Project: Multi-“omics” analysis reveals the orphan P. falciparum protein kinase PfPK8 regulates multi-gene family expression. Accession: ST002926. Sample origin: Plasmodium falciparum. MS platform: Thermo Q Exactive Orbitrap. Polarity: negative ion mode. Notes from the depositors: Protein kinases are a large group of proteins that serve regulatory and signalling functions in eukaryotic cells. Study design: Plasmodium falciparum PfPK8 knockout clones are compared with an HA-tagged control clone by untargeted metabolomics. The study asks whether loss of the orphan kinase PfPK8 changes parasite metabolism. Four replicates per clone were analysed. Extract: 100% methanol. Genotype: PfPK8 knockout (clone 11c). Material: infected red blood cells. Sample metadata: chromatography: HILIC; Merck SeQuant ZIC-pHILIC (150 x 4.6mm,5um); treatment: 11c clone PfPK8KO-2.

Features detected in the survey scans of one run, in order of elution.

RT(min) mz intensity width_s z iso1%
15.76 939.401 1.7e5 6 - -
15.76 917.881 1.6e5 6 - -
15.76 988.391 1.5e5 7 - -
15.76 890.415 1.4e5 8 - -
15.76 651.417 8.6e4 6 - -
15.76 1086.367 7.9e4 4 - -
15.76 760.386 7.2e4 7 - -
15.76 1118.879 7.0e4 3 - -
15.76 830.895 6.6e4 9 - -
15.76 140.030 6.3e4 5 - -
15.76 977.861 5.8e4 5 - -
15.76 908.333 5.0e4 5 - -
15.78 219.978 2.8e5 14 - -
15.78 721.927 2.0e5 8 - -
15.78 1031.434 1.0e5 6 - -
15.78 555.866 8.5e4 13 - -
15.78 879.884 7.0e4 5 - -
15.78 781.905 6.7e4 9 - -
15.78 457.889 5.9e4 13 - -
15.78 246.146 5.2e4 12 - -
15.78 988.852 4.7e4 9 - -
15.78 405.091 4.7e4 5 - -
15.78 782.892 4.6e4 4 - -
15.80 1009.913 2.6e5 8 - -
15.80 476.984 2.5e5 12 - -
15.80 792.436 2.2e5 9 - -
15.80 540.206 1.6e5 10 1 30
15.80 960.923 1.3e5 7 - -
15.80 168.991 1.1e5 12 - -
15.80 386.016 8.5e4 11 - -
15.80 1058.900 8.3e4 7 - -
15.80 1205.866 7.2e4 5 - -
15.80 884.467 6.8e4 6 - -
15.80 1069.891 6.1e4 3 - -
15.80 1129.409 6.0e4 4 - -
15.80 804.412 5.9e4 5 - -
15.80 164.072 5.6e4 462 - -
15.80 998.021 5.3e4 9 - -
15.80 928.872 5.3e4 6 - -
15.81 618.004 2.0e5 10 1 6
15.81 954.977 2.0e5 9 1 19
15.81 857.000 1.7e5 9 - -
15.81 841.425 1.6e5 8 - -
15.81 743.448 1.2e5 7 - -
15.81 862.946 9.7e4 8 - -
15.81 694.459 9.1e4 7 - -
15.81 1150.930 8.7e4 8 - -
15.81 933.458 7.0e4 5 - -
15.81 141.009 6.3e4 12 - -
15.81 266.968 6.2e4 13 - -
15.81 1080.420 6.1e4 7 - -
15.81 803.427 4.5e4 8 - -
15.83 379.008 2.5e5 11 - -
15.83 1052.954 1.3e5 9 - -
15.83 759.023 1.2e5 8 - -
15.83 764.969 9.0e4 4 - -
15.83 982.445 7.2e4 7 - -
15.83 950.393 6.2e4 9 - -
15.83 922.926 5.9e4 6 - -
15.83 520.027 5.4e4 8 - -
15.83 1095.996 5.3e4 6 - -
15.83 1020.902 4.8e4 6 - -
15.85 596.943 1.0e5 11 - -
15.85 360.116 7.9e4 11 - -
15.85 835.937 7.5e4 9 - -
15.85 339.179 7.1e4 16 - -
15.85 737.962 6.6e4 8 - -
15.85 976.955 5.2e4 5 - -
15.86 346.126 3.9e5 12 1 17
15.86 333.059 3.3e5 12 1 10
15.86 933.914 8.5e4 11 - -
15.86 890.871 8.4e4 16 - -
15.86 328.115 6.8e4 11 - -
15.86 400.990 6.8e4 11 - -
15.86 140.030 5.7e4 3 - -
15.86 112.999 5.5e4 13 - -
15.86 297.955 4.9e4 9 - -
15.86 732.919 4.5e4 6 - -
15.86 377.922 4.5e4 12 - -
15.88 96.976 2.4e5 11 - -
15.88 694.919 1.7e5 13 - -
15.88 444.103 1.5e5 12 1 16
15.88 651.877 1.2e5 22 - -
15.88 792.894 1.2e5 14 - -
15.88 498.967 7.2e4 8 - -
15.88 172.559 4.8e4 11 - -
15.88 1031.891 4.6e4 10 - -
15.89 455.925 1.8e5 16 - -
15.89 553.901 1.1e5 18 - -
15.89 334.126 9.0e4 11 - -
15.89 471.897 5.3e4 8 - -
15.91 357.949 1.9e5 18 - -
15.91 259.971 1.8e5 15 - -
15.91 96.965 1.4e5 11 - -
15.91 439.086 4.6e4 13 - -
15.93 667.850 4.9e4 9 - -
15.94 314.958 9.9e4 22 - -
15.94 404.053 6.7e4 61 - -
15.94 873.451 6.3e4 38 - -
15.94 673.858 4.7e4 9 - -
15.96 112.973 6.5e4 23 - -
15.96 336.889 5.4e4 51 - -
15.96 280.036 5.4e4 20 - -
15.98 254.914 2.5e5 35 - -
15.98 282.020 2.1e5 12 2 26
15.98 663.028 1.9e5 9 - -
15.98 112.978 1.7e5 15 - -
15.98 484.987 1.6e5 11 - -
15.98 510.859 1.6e5 13 - -
15.98 472.169 8.5e4 18 1 31
15.98 330.881 7.2e4 17 - -
15.98 761.004 6.6e4 8 - -
15.98 216.981 5.1e4 26 - -
15.99 203.067 2.2e5 12 - -
15.99 428.856 8.1e4 18 - -
15.99 608.835 5.6e4 12 - -
15.99 171.006 5.4e4 85 - -
16.01 96.977 1.1e5 14 - -
16.01 232.903 7.6e4 57 - -
16.01 587.029 5.9e4 12 - -
16.01 532.839 5.1e4 15 - -
16.01 526.830 4.5e4 15 - -
16.03 685.008 1.2e5 10 - -
16.03 152.986 1.2e5 17 - -
16.03 782.984 8.5e4 10 1 28
16.04 198.918 1.1e5 59 - -
16.04 564.955 6.6e4 8 - -
16.04 434.864 5.0e4 11 - -
16.04 415.123 4.7e4 9 - -
16.06 96.976 1.7e5 15 - -
16.06 317.147 5.8e4 11 - -
16.08 147.030 5.8e4 101 - -
16.09 738.984 2.3e5 12 1 19
16.09 317.098 1.5e5 12 1 19
16.09 836.962 1.1e5 11 - -
16.11 112.994 2.0e5 10 - -
16.11 415.076 1.2e5 12 - -
16.11 760.961 6.7e4 10 - -
16.11 989.093 5.7e4 8 - -
16.11 434.970 4.8e4 11 - -
16.13 543.030 3.7e5 13 1 13
16.13 336.994 3.6e5 13 1 8
16.13 641.007 2.3e5 12 1 16
16.13 662.985 1.7e5 12 1 17
16.13 379.955 1.7e5 11 - -
16.13 198.054 1.7e5 11 - -
16.13 500.972 1.3e5 13 1 16
16.13 565.011 1.1e5 11 1 15
16.13 467.036 1.1e5 13 - -
16.13 469.195 7.1e4 60 - -
16.13 527.958 6.6e4 30 - -
16.13 205.984 5.3e4 13 - -
16.13 728.039 5.0e4 11 - -
16.15 505.988 3.9e5 25 1 13
16.15 369.011 8.2e4 9 - -
16.15 401.938 7.6e4 14 - -
16.15 499.914 4.9e4 13 - -
16.16 303.961 7.4e4 13 - -
16.16 630.062 6.7e4 8 - -
16.16 444.988 6.1e4 11 - -
16.18 116.929 2.3e5 4 - -
16.21 681.048 4.5e4 11 - -
16.23 500.236 2.4e5 13 1 28
16.23 598.213 7.4e4 12 1 25
16.23 458.153 5.4e4 14 - -
16.25 583.071 1.6e5 10 1 16
16.25 507.076 6.6e4 10 - -
16.27 485.094 1.4e5 12 1 19
16.27 409.100 7.1e4 11 - -
16.28 605.052 5.4e4 11 - -
16.28 415.146 4.6e4 35 - -
16.30 112.996 1.2e5 13 - -
16.30 287.029 8.8e4 11 - -
16.30 219.563 8.1e4 11 - -
16.30 380.134 5.9e4 23 - -
16.32 440.132 2.3e5 13 1 22
16.32 282.157 2.2e5 28 1 17
16.32 100.985 1.4e5 33 - -
16.32 538.110 6.5e4 14 1 30
16.32 374.168 5.2e4 13 - -
16.32 170.022 5.0e4 13 - -
16.32 211.034 4.9e4 9 - -
16.33 273.015 2.9e5 11 - -
16.33 358.102 2.5e5 11 1 13
16.33 242.115 1.3e5 12 - -
16.33 380.085 4.9e4 13 - -
16.35 370.990 1.1e5 12 - -
16.35 294.996 1.0e5 9 - -
16.35 351.079 9.9e4 8 - -
16.35 166.023 6.5e4 100 - -
16.35 392.973 6.0e4 10 - -
16.35 627.373 5.4e4 12 1 32
16.37 112.994 2.0e5 12 - -
16.37 197.018 6.5e4 10 - -
16.37 282.107 4.9e4 11 - -
16.37 112.973 4.8e4 12 - -
16.37 456.079 4.8e4 10 - -
16.38 303.083 3.3e5 13 1 13
16.38 361.030 7.4e4 8 - -
16.38 175.020 5.8e4 10 - -
